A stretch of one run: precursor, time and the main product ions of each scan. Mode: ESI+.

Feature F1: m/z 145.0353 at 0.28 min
  59.941 38
  62.930 82
  84.960 281
  97.008 75
  102.970 43
  103.956 45
  104.009 27
  115.954 47
  121.966 388
  122.019 999
  126.956 35
  128.019 32
  133.965 34

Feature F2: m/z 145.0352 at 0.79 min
  62.930 115
  72.081 23
  84.960 544
  97.008 50
  102.970 88
  103.956 82
  120.981 21
  121.966 636
  122.019 999
  126.956 26

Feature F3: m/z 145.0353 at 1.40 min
  62.930 114
  84.960 687
  85.963 26
  97.008 74
  102.970 121
  103.956 91
  104.009 25
  121.966 739
  122.019 999
  126.956 43

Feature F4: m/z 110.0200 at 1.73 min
  72.937 76
  77.999 71
  81.034 24
  87.004 999
  90.947 28
  96.009 117

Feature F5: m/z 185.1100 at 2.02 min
  84.960 999
  93.037 31
  102.970 183
  120.965 54
  120.981 41
  125.986 55
  143.980 32
  143.997 202
  162.008 139
  166.979 27
  179.233 31

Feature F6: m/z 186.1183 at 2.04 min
  84.960 999
  88.022 729
  93.037 163
  95.016 246
  102.970 158
  115.954 161
  163.115 659
  186.118 888

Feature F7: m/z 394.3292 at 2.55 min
  80.948 29
  182.216 34
  193.867 32
  291.150 31
  394.330 999

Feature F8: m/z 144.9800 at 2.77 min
  62.930 184
  103.956 112
  121.966 999
  144.982 62

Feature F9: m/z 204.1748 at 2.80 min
  95.100 41
  113.964 776
  131.974 283
  154.990 101
  175.043 43
  204.175 999

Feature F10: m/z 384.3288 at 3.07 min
  64.125 36
  76.494 38
  76.563 45
  81.511 40
  92.053 185
  93.446 52
  117.284 48
  188.642 42
  267.379 44
  374.959 57
  384.330 999

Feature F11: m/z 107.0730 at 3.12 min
  61.312 59
  71.215 58
  78.731 51
  91.054 111
  91.684 54
  97.609 60
  107.073 999

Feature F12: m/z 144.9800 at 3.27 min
  62.929 171
  103.956 127
  120.965 22
  121.966 999
  144.982 52

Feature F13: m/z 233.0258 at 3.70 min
  59.943 52
  65.948 52
  70.102 46
  73.062 54
  87.977 595
  104.008 999
  126.034 65
  147.014 285
  223.918 63

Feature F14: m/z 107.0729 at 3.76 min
  91.914 77
  94.918 52
  107.073 999

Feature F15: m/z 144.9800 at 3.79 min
  62.929 193
  103.956 132
  121.966 999
  144.982 61

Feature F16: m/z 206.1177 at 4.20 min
  58.066 57
  115.964 999
  116.053 58
  116.972 26
  133.975 271
  156.991 57
  165.991 76
  184.003 117
  206.117 158

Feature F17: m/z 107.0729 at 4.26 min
  91.894 62
  92.050 82
  107.073 999

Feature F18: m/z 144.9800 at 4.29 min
  62.930 187
  103.956 137
  121.966 999
  144.982 57

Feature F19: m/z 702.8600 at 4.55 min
  82.015 28
  90.977 679
  99.073 31
  158.964 659
  226.952 999
  278.890 41
  362.928 69
  412.731 41
  575.555 47
  619.457 38
  635.737 43

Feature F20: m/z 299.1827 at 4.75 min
  95.105 59
  162.999 126
  202.766 65
  299.183 999

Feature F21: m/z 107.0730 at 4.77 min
  52.976 39
  96.960 45
  107.073 999

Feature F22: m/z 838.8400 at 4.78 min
  90.977 548
  128.988 54
  158.964 558
  202.177 65
  224.874 61
  226.952 999
  362.927 285
  365.307 71
  424.336 61
  437.904 63

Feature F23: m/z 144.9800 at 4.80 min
  62.930 197
  103.956 134
  121.966 999
  144.982 60

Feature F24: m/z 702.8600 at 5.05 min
  90.977 604
  91.912 27
  109.914 24
  125.036 25
  158.964 650
  202.815 30
  226.952 999
  294.939 37
  362.928 106
  385.241 31
  587.956 32
  595.008 28
  603.470 29
  644.295 29

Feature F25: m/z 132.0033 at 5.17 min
  62.929 250
  76.908 46
  88.004 774
  89.002 536
  90.977 999
  91.054 91
  97.010 510
  98.007 206
  101.138 45
  101.928 49
  115.964 96
  121.966 122

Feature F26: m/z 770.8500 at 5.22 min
  68.032 38
  78.078 34
  90.977 616
  93.945 33
  95.882 34
  157.013 43
  158.964 690
  213.213 50
  220.254 39
  226.952 999
  226.973 70
  232.113 37
  362.928 59
  408.903 41
  541.787 44
  617.678 49

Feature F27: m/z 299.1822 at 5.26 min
  60.937 53
  94.914 50
  162.998 119
  251.314 55
  299.183 999

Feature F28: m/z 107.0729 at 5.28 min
  64.978 68
  80.882 57
  86.946 49
  107.073 999

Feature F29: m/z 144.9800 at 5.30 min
  62.929 192
  103.956 142
  121.966 999
  144.982 55

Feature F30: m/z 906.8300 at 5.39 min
  90.977 373
  98.006 49
  158.965 346
  225.094 53
  226.952 999
  258.264 59
  391.097 63
  407.493 60
  430.917 115
  606.709 65
  687.617 74
  865.911 75

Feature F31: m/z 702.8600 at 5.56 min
  90.977 562
  158.964 618
  226.952 999
  294.940 39
  327.066 21
  362.928 102
  430.916 31

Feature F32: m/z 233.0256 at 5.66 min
  80.971 61
  87.977 462
  104.008 999
  147.014 276

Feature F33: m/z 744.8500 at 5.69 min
  64.978 695
  90.977 85
  200.952 999
  336.927 110
  540.895 67

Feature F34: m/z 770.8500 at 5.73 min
  70.095 45
  87.982 42
  90.977 440
  97.888 57
  119.850 46
  135.007 56
  153.051 49
  154.864 49
  158.965 497
  219.187 60
  226.952 999
  362.928 97
  422.460 56
  497.198 54
  546.853 64
  551.734 55
  638.534 54

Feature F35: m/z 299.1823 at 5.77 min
  63.091 34
  89.082 42
  91.909 47
  91.914 89
  123.081 40
  281.052 48
  285.816 45
  299.183 999

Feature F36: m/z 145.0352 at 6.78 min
  62.930 67
  84.960 322
  85.964 20
  97.008 71
  102.970 44
  103.956 41
  104.009 26
  121.966 375
  122.019 999

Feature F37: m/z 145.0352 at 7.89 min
  62.929 99
  84.960 573
  85.963 42
  97.008 69
  102.970 98
  103.956 84
  104.009 22
  120.981 22
  121.966 648
  122.019 999

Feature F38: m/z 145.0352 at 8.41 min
  62.930 130
  84.960 634
  85.963 26
  97.008 64
  102.970 79
  103.956 93
  121.966 677
  122.019 999

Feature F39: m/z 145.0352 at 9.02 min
  62.930 122
  84.960 619
  97.008 76
  102.971 92
  103.956 80
  120.981 23
  121.966 650
  122.019 999

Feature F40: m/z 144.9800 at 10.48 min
  62.930 197
  103.956 130
  121.966 999
  144.982 61

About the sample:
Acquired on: Q Exactive
Study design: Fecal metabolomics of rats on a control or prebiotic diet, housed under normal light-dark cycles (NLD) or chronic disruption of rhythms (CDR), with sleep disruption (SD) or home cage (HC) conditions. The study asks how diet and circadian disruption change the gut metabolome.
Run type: blank
Study: ONR Primary - Rat - fecal
Repository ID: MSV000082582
